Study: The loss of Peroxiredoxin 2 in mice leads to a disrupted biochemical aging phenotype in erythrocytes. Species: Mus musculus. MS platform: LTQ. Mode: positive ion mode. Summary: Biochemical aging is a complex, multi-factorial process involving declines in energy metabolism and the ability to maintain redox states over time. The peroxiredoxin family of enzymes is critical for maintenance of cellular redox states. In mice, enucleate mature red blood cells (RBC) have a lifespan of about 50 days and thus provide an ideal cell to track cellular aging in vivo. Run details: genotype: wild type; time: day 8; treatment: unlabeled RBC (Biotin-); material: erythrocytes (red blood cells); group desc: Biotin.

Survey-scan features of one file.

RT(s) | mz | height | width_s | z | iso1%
32 | 146.2 | 9.3e5 | 6 | - | -
32 | 105.0 | 1.3e5 | 4 | 1 | 14
32 | 136.9 | 8.8e4 | 4 | - | -
32 | 150.9 | 1.8e5 | 4 | - | -
32 | 119.0 | 9.1e4 | 4 | 1 | 16
34 | 133.0 | 1.2e5 | 3 | 1 | 13
34 | 147.1 | 4.5e5 | 3 | 1 | 10
38 | 394.7 | 1.7e5 | 4 | - | -
38 | 766.5 | 8.7e4 | 3 | 1 | 33
38 | 290.8 | 8.0e4 | 3 | - | -
38 | 326.7 | 3.2e5 | 4 | - | -
38 | 274.9 | 2.5e5 | 3 | 1 | 6
38 | 410.7 | 2.3e5 | 3 | 1 | 10
38 | 478.7 | 2.2e5 | 3 | 1 | 11
38 | 630.5 | 1.7e5 | 3 | 1 | 24
38 | 562.5 | 1.7e5 | 3 | 1 | 18
38 | 530.6 | 1.4e5 | 4 | 1 | 8
38 | 426.7 | 1.3e5 | 3 | 1 | 14
38 | 578.5 | 1.2e5 | 3 | 1 | 17
38 | 614.6 | 1.2e5 | 4 | 1 | 25
38 | 510.6 | 1.1e5 | 3 | - | -
38 | 698.6 | 1.1e5 | 3 | 1 | 23
38 | 682.5 | 9.3e4 | 4 | 1 | 19
38 | 782.5 | 8.2e4 | 3 | 1 | 27
38 | 662.5 | 8.1e4 | 3 | - | -
38 | 107.0 | 9.5e5 | 4 | 1 | 2
38 | 190.8 | 9.3e5 | 3 | 1 | 3
38 | 123.0 | 6.5e5 | 3 | - | -
38 | 168.8 | 4.4e5 | 3 | - | -
38 | 258.9 | 4.0e5 | 4 | 1 | 5
38 | 342.7 | 2.9e5 | 3 | 1 | 8
38 | 242.9 | 2.8e5 | 5 | 1 | 6
38 | 152.8 | 2.7e5 | 3 | - | -
38 | 227.0 | 2.5e5 | 3 | - | -
38 | 206.9 | 2.3e5 | 4 | 1 | 6
38 | 494.6 | 2.1e5 | 3 | 1 | 9
38 | 310.8 | 2.0e5 | 4 | 1 | 10
38 | 646.5 | 1.6e5 | 3 | 1 | 17
38 | 358.7 | 1.6e5 | 3 | 1 | 10
38 | 546.6 | 1.5e5 | 4 | 1 | 18
38 | 462.7 | 1.4e5 | 4 | 1 | 11
38 | 714.4 | 1.1e5 | 3 | 1 | 32
38 | 125.0 | 9.6e4 | 4 | - | -
38 | 294.9 | 9.2e4 | 5 | 1 | 17
38 | 730.4 | 8.8e4 | 3 | 1 | 23
38 | 378.7 | 8.7e4 | 4 | - | -
38 | 211.1 | 8.5e4 | 3 | - | -
39 | 189.2 | 2.1e6 | 3 | - | -
39 | 159.0 | 1.8e5 | 5 | - | -
39 | 175.0 | 8.2e5 | 4 | 1 | 7
39 | 252.9 | 1.2e5 | 2 | - | -
39 | 236.2 | 9.1e4 | 1 | 1 | 28
39 | 213.1 | 8.1e4 | 1 | - | -
40 | 104.1 | 5.7e6 | 1 | 1 | 6
40 | 133.1 | 1.0e5 | 3 | - | -
40 | 147.1 | 6.8e5 | 2 | - | -
40 | 134.1 | 3.9e5 | 2 | - | -
40 | 126.1 | 9.7e4 | 1 | - | -
40 | 210.1 | 2.7e5 | 3 | - | -
40 | 226.1 | 2.3e5 | 3 | - | -
40 | 99.2 | 8.5e4 | 5 | - | -
41 | 120.1 | 1.2e5 | 2 | - | -
41 | 162.1 | 2.6e6 | 1 | 1 | 8
41 | 285.9 | 1.1e6 | 3 | 1 | 7
41 | 148.1 | 4.3e5 | 2 | 1 | 11
41 | 201.9 | 3.4e5 | 2 | - | -
41 | 356.0 | 1.7e5 | 2 | - | -
41 | 205.1 | 7.5e5 | 4 | 1 | 9
41 | 170.0 | 7.1e5 | 3 | 1 | 11
41 | 357.0 | 4.1e5 | 2 | 1 | 14
41 | 152.1 | 2.2e5 | 3 | - | -
41 | 285.1 | 2.1e5 | 3 | - | -
41 | 339.1 | 1.9e5 | 2 | 1 | 13
41 | 169.2 | 1.7e5 | 3 | - | -
41 | 187.9 | 1.2e5 | 3 | - | -
41 | 193.1 | 9.4e4 | 2 | 1 | 12
41 | 220.0 | 8.8e4 | 3 | 1 | 26
42 | 118.1 | 2.4e6 | 2 | 1 | 7
42 | 176.1 | 1.4e5 | 2 | 1 | 15
42 | 374.9 | 1.4e5 | 3 | 1 | 23
42 | 374.1 | 1.1e5 | 2 | - | -
42 | 151.1 | 9.3e4 | 4 | - | -
42 | 204.1 | 1.2e5 | 4 | - | -
43 | 279.0 | 1.5e5 | 8 | - | -
43 | 146.1 | 1.3e6 | 2 | - | -
44 | 132.1 | 4.1e5 | 2 | - | -
45 | 310.0 | 9.3e4 | 5 | 1 | 15
46 | 116.1 | 8.0e5 | 2 | - | -
48 | 230.1 | 1.9e6 | 3 | 1 | 12
48 | 459.1 | 2.2e5 | 3 | 1 | 23
48 | 457.1 | 2.0e5 | 4 | 1 | 40
54 | 278.1 | 8.2e4 | 3 | - | -
54 | 160.1 | 3.0e6 | 2 | 1 | 9
58 | 118.1 | 3.8e5 | 2 | - | -
60 | 219.1 | 8.6e4 | 2 | 1 | 17
62 | 605.8 | 9.5e4 | 7 | - | -
63 | 204.1 | 1.1e7 | 2 | 1 | 10
65 | 170.0 | 8.1e6 | 2 | 1 | 9
65 | 338.8 | 3.2e5 | 2 | 1 | 20
66 | 348.1 | 1.7e6 | 2 | 1 | 14
68 | 153.1 | 2.9e7 | 2 | 1 | 6
68 | 304.7 | 8.3e5 | 2 | 1 | 12
68 | 338.1 | 5.7e5 | 2 | 1 | 16
68 | 303.9 | 1.2e5 | 2 | - | -
68 | 150.1 | 5.5e5 | 2 | - | -
68 | 151.2 | 1.3e5 | 2 | - | -
69 | 229.1 | 1.1e5 | 2 | 1 | 18
70 | 308.1 | 1.5e7 | 1 | 1 | 13
70 | 614.8 | 1.3e6 | 1 | 1 | 26
70 | 921.6 | 3.9e5 | 1 | 1 | 38
70 | 123.1 | 4.0e6 | 1 | 1 | 8
70 | 137.1 | 4.0e5 | 2 | - | -
74 | 664.0 | 1.2e6 | 2 | 1 | 28
75 | 262.1 | 3.8e5 | 2 | 1 | 13
75 | 248.2 | 1.8e5 | 2 | 1 | 16
75 | 210.0 | 8.0e4 | 6 | - | -
76 | 202.2 | 3.2e5 | 2 | 1 | 15
76 | 605.8 | 1.4e5 | 9 | - | -
77 | 241.2 | 8.5e4 | 15 | 1 | 21
78 | 124.1 | 1.4e6 | 3 | 1 | 5
78 | 107.1 | 4.7e5 | 2 | 1 | 5
79 | 138.9 | 2.4e5 | 3 | 1 | 9
79 | 130.1 | 2.6e5 | 2 | 1 | 13
79 | 147.0 | 2.2e5 | 2 | 1 | 16
79 | 248.1 | 8.9e4 | 1 | 1 | 16
81 | 370.9 | 1.0e5 | 2 | 1 | 41
81 | 307.2 | 1.4e7 | 2 | 1 | 13
81 | 186.1 | 8.2e6 | 2 | 1 | 10
81 | 613.1 | 6.2e6 | 2 | 1 | 28
81 | 921.1 | 1.0e5 | 1 | - | -
81 | 182.1 | 2.5e5 | 2 | 1 | 15
81 | 705.2 | 1.2e5 | 1 | 1 | 27
81 | 429.0 | 8.7e4 | 2 | - | -
84 | 238.1 | 8.3e4 | 2 | 1 | 20
85 | 218.1 | 1.6e6 | 2 | 1 | 11
86 | 322.1 | 9.1e4 | 2 | 1 | 18
87 | 132.1 | 8.6e5 | 2 | 1 | 9
90 | 138.2 | 8.6e4 | 2 | - | -
90 | 194.9 | 1.0e5 | 3 | - | -
90 | 135.1 | 3.5e7 | 2 | 1 | 8
90 | 268.8 | 1.3e6 | 2 | 1 | 16
90 | 268.2 | 2.8e5 | 2 | - | -
91 | 132.1 | 1.0e6 | 2 | 1 | 13
91 | 265.9 | 8.8e4 | 2 | - | -
92 | 262.1 | 1.7e5 | 2 | 1 | 13
93 | 126.1 | 1.6e5 | 2 | 1 | 14
97 | 169.1 | 9.2e4 | 19 | - | -
98 | 152.1 | 1.4e5 | 4 | - | -
99 | 182.1 | 1.1e5 | 2 | 1 | 19
100 | 168.1 | 1.1e5 | 13 | - | -
100 | 100.1 | 1.0e5 | 3 | - | -
108 | 191.1 | 8.0e4 | 2 | - | -
110 | 232.1 | 1.6e5 | 1 | 1 | 27
112 | 174.1 | 2.0e7 | 2 | 1 | 8
112 | 347.0 | 6.7e5 | 2 | 1 | 24
112 | 346.0 | 1.1e5 | 2 | - | -
113 | 166.1 | 8.3e5 | 2 | 1 | 14
115 | 100.2 | 8.7e4 | 3 | - | -
119 | 226.0 | 1.9e5 | 2 | 1 | 13
119 | 212.0 | 1.3e5 | 9 | - | -
119 | 231.1 | 8.0e4 | 2 | - | -
120 | 195.9 | 1.2e5 | 36 | - | -
123 | 220.1 | 3.9e5 | 2 | 1 | 10
128 | 279.9 | 9.3e4 | 4 | - | -
133 | 210.1 | 1.5e7 | 2 | 1 | 13
133 | 419.0 | 1.2e6 | 2 | 1 | 28
134 | 209.2 | 1.6e6 | 2 | - | -
135 | 205.1 | 2.2e5 | 2 | - | -
135 | 298.1 | 1.4e5 | 2 | 1 | 19
136 | 316.2 | 1.1e5 | 2 | 1 | 15
136 | 256.0 | 8.7e4 | 3 | 1 | 16
136 | 270.0 | 2.4e5 | 2 | 1 | 13
138 | 130.2 | 1.0e6 | 8 | 1 | 10
139 | 240.0 | 1.0e5 | 4 | 1 | 15
144 | 445.1 | 1.1e5 | 2 | 1 | 24
147 | 445.1 | 1.2e5 | 2 | 1 | 23
149 | 114.1 | 4.9e5 | 2 | 1 | 8
150 | 314.1 | 2.0e5 | 2 | 1 | 17
152 | 124.1 | 9.2e4 | 66 | - | -
155 | 197.0 | 1.4e5 | 2 | - | -
156 | 261.1 | 1.1e5 | 2 | 1 | 19
156 | 170.1 | 1.0e5 | 2 | - | -
156 | 191.1 | 8.4e4 | 2 | - | -
156 | 169.1 | 3.9e5 | 2 | - | -
156 | 168.1 | 8.9e4 | 3 | - | -
158 | 185.1 | 9.8e6 | 2 | 1 | 9
158 | 201.9 | 3.0e6 | 2 | 1 | 10
158 | 368.8 | 2.3e6 | 2 | 1 | 17
158 | 368.0 | 5.1e5 | 2 | - | -
158 | 385.6 | 4.2e5 | 2 | 1 | 14
158 | 207.1 | 4.1e5 | 3 | 1 | 10
158 | 390.9 | 3.6e5 | 2 | 1 | 19
158 | 622.7 | 8.4e4 | 2 | 1 | 42
158 | 390.2 | 8.2e4 | 3 | - | -
158 | 184.3 | 7.1e5 | 3 | - | -
158 | 201.3 | 5.7e5 | 3 | - | -
158 | 384.6 | 1.1e5 | 3 | - | -
161 | 344.1 | 8.2e4 | 2 | 1 | 17
161 | 358.1 | 2.1e5 | 1 | 1 | 16
161 | 195.9 | 1.0e5 | 6 | - | -
